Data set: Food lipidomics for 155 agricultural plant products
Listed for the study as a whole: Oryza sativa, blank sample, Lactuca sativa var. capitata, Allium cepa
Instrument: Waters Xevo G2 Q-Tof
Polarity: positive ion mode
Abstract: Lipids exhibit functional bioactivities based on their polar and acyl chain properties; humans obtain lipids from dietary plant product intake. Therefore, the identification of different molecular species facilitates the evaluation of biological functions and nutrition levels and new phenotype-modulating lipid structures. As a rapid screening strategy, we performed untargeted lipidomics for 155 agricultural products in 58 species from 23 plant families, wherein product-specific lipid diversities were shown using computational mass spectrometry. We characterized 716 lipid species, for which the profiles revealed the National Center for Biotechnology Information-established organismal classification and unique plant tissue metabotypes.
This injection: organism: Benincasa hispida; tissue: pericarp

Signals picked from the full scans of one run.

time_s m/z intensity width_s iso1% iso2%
293 676.580 5.4e3 6 - -
293 639.489 3.6e3 6 20 -
293 662.570 3.2e3 6 36 -
293 675.562 2.4e3 11 - -
293 648.548 2.4e3 6 - -
293 762.601 1.7e3 13 39 -
294 800.596 3.2e3 12 - -
295 779.638 1.4e3 8 - -
297 842.590 2.7e3 16 - -
298 820.626 1.6e3 5 - -
298 842.663 1.6e3 4 45 -
299 798.646 4.0e3 7 48 -
299 790.615 1.7e3 11 - -
299 660.556 2.6e3 5 46 -
299 790.630 2.5e3 9 - -
299 391.289 1.5e3 6 - -
300 788.614 6.4e3 12 - -
300 759.582 3.3e3 9 - -
300 780.549 2.6e3 4 - -
300 728.633 1.7e3 5 - -
301 584.525 6.6e3 7 40 -
302 686.594 4.1e3 9 48 -
302 813.624 1.4e3 15 - -
302 852.650 1.9e3 3 42 -
303 622.542 3.5e3 3 - -
303 687.594 2.0e3 10 - -
304 830.670 1.5e4 6 49 -
304 759.553 3.8e3 5 - -
305 610.540 1.9e5 6 41 9
305 663.453 4.6e4 6 45 13
305 313.274 1.5e4 6 17 -
305 680.479 1.3e4 6 48 -
305 652.584 1.2e4 6 - -
305 575.504 1.1e4 9 42 -
305 337.274 9.7e3 6 15 -
305 593.513 8.4e3 6 36 -
305 615.496 8.2e3 7 39 -
305 721.507 7.7e3 4 - -
305 772.584 7.3e3 6 56 -
305 722.518 7.0e3 7 31 -
305 638.570 6.5e3 7 37 -
305 624.555 5.3e3 7 36 -
305 651.567 4.9e3 6 - -
305 708.513 2.2e3 5 52 -
305 1208.007 2.2e3 6 - -
305 263.238 1.7e3 6 - -
305 726.630 1.5e3 8 - -
307 844.606 7.0e3 12 53 -
307 909.534 5.3e3 8 72 28
307 908.527 3.2e3 7 - -
307 677.573 3.0e3 12 - -
307 891.528 1.7e3 8 - -
307 610.460 1.6e3 8 - -
308 712.608 1.9e4 11 52 12
308 754.647 2.2e3 9 - -
309 565.567 1.3e4 6 42 -
309 717.565 4.1e3 8 48 -
309 755.657 1.8e3 3 - -
311 759.572 2.5e3 7 70 -
311 804.653 1.9e3 6 44 -
312 885.552 4.6e4 6 57 20
312 814.633 9.4e3 10 49 14
312 655.605 4.2e3 4 - -
312 780.548 2.5e3 11 - -
312 812.637 2.4e3 10 - -
312 553.437 2.3e3 10 - -
314 951.594 1.3e4 6 82 49
314 871.572 6.4e3 6 - -
314 915.526 4.2e3 5 - -
314 954.590 2.7e3 5 - -
314 917.530 1.6e3 6 - -
314 700.624 1.3e3 8 - -
315 893.541 6.2e5 8 72 39
317 892.534 4.2e4 10 - -
317 636.555 1.3e4 8 47 -
317 789.622 1.9e3 14 - -
317 619.525 1.6e3 8 - -
318 844.685 1.4e5 6 54 16
318 798.601 1.7e4 8 50 13
318 907.528 3.7e3 8 - -
318 570.442 3.4e3 12 48 8
318 662.570 1.6e3 7 49 -
320 624.556 4.4e3 5 - -
320 872.577 3.1e3 11 34 -
320 870.622 2.0e3 12 - -
322 871.587 3.7e3 10 - -
322 866.670 2.4e3 7 - -
322 858.623 2.1e3 13 - -
322 852.668 2.6e3 7 59 -
323 684.205 1.4e3 3 - -
324 656.621 1.9e3 4 - -
324 536.437 1.5e3 5 - -
324 953.582 1.4e3 6 - -
326 612.556 7.5e3 4 38 9
326 870.609 1.5e3 11 - -
327 638.606 8.4e3 5 44 12
327 809.667 2.5e3 8 - -
327 391.285 1.7e3 7 41 -
328 826.676 2.1e4 5 54 28
328 668.619 7.2e3 5 46 9
328 808.666 4.4e3 5 42 -
328 848.664 2.7e3 4 - -
329 552.432 1.2e4 13 57 14
329 976.738 4.3e3 7 45 19
329 495.475 1.7e3 4 - -
329 993.760 1.4e3 10 - -
330 841.669 6.4e3 5 - -
330 535.431 5.1e3 9 32 -
330 1002.750 2.3e3 8 - -
330 845.606 1.8e3 6 - -
332 858.702 2.7e4 7 57 17
332 812.615 6.4e3 8 45 -
332 714.625 2.6e3 5 - -
332 951.589 2.2e3 10 - -
332 696.648 1.9e3 5 - -
333 800.615 6.7e4 7 49 15
333 852.670 6.0e4 6 61 -
333 855.680 2.7e3 5 - -
333 759.574 1.9e3 13 - -
333 784.578 1.6e3 13 46 -
335 638.571 3.8e4 6 45 12
335 893.542 2.2e4 7 - -
335 680.624 2.9e3 10 - -
335 603.532 2.4e3 6 35 -
335 679.590 1.5e3 9 - -
336 895.545 7.3e3 7 32 -
336 892.531 5.0e3 7 - -
338 640.617 2.4e3 5 - -
339 593.596 3.6e3 5 - -
339 758.580 2.4e3 7 - -
340 854.684 8.8e4 6 64 20
340 872.632 5.6e3 21 48 -
340 551.425 1.7e3 12 - -
341 652.621 8.0e3 5 44 -
342 682.631 9.9e4 6 47 12
342 381.408 4.6e3 8 - -
342 741.690 2.6e3 5 - -
342 829.673 1.7e3 11 - -
343 915.562 6.8e3 7 52 16
343 978.753 3.0e3 10 64 -
343 1044.778 2.1e3 5 73 -
343 380.422 1.9e3 8 - -
343 1002.758 1.8e3 6 67 -
344 704.617 1.8e3 8 61 28
347 872.714 2.7e4 6 54 17
347 826.629 1.8e4 8 55 -
347 828.651 3.8e3 8 36 23
347 894.696 2.6e3 6 - -
347 710.664 1.7e3 6 - -
347 391.282 1.7e3 62 - -
347 782.574 1.5e3 23 - -
347 1070.787 1.4e3 6 - -
348 814.630 2.3e4 5 51 -
348 842.671 2.0e4 8 42 11
348 758.565 3.2e3 14 - -
348 1046.786 3.2e3 6 - -
348 976.743 2.4e3 6 - -
348 1047.770 1.8e3 9 57 -
348 782.564 1.4e3 14 - -
350 887.566 5.8e3 7 67 20
351 854.683 1.2e5 7 58 -
351 844.622 1.7e3 8 - -
352 802.632 2.1e3 10 38 22
352 896.726 1.4e3 8 59 -
353 684.646 1.7e4 5 46 -
353 654.637 2.0e3 3 - -
354 873.643 2.2e3 10 - -
355 517.295 6.4e3 5 - -
355 519.296 4.7e3 6 34 -
355 868.690 2.8e3 12 67 22
355 869.684 1.8e3 11 35 -
355 954.752 1.4e3 9 - -
356 1002.761 7.4e3 4 71 -
357 666.639 6.3e4 5 46 11
357 696.650 1.2e4 7 - -
357 724.695 2.2e3 6 69 26
357 698.659 1.7e3 7 - -
358 856.702 1.4e5 7 59 19
358 1046.790 1.2e4 8 62 29
358 798.642 5.1e3 5 64 -
358 407.277 1.6e3 8 - -
358 862.649 1.6e3 9 - -
358 553.525 1.3e3 6 - -
360 570.547 1.4e3 5 - -
361 840.651 4.0e3 8 40 -
362 818.686 9.7e3 7 57 -
362 1072.803 3.0e3 8 - -
362 870.723 1.7e3 9 - -
362 657.573 1.5e3 5 - -
362 894.554 1.3e3 21 - -
363 828.649 6.1e4 8 55 -
363 813.666 2.1e3 6 - -
364 830.684 7.8e4 6 51 -
364 666.608 2.7e3 5 - -
364 835.645 2.4e3 6 - -
364 1049.803 2.1e3 10 - -
364 782.647 1.5e3 7 61 -
364 850.631 1.3e3 8 - -
365 833.697 2.5e3 4 - -
366 872.739 1.9e3 15 - -
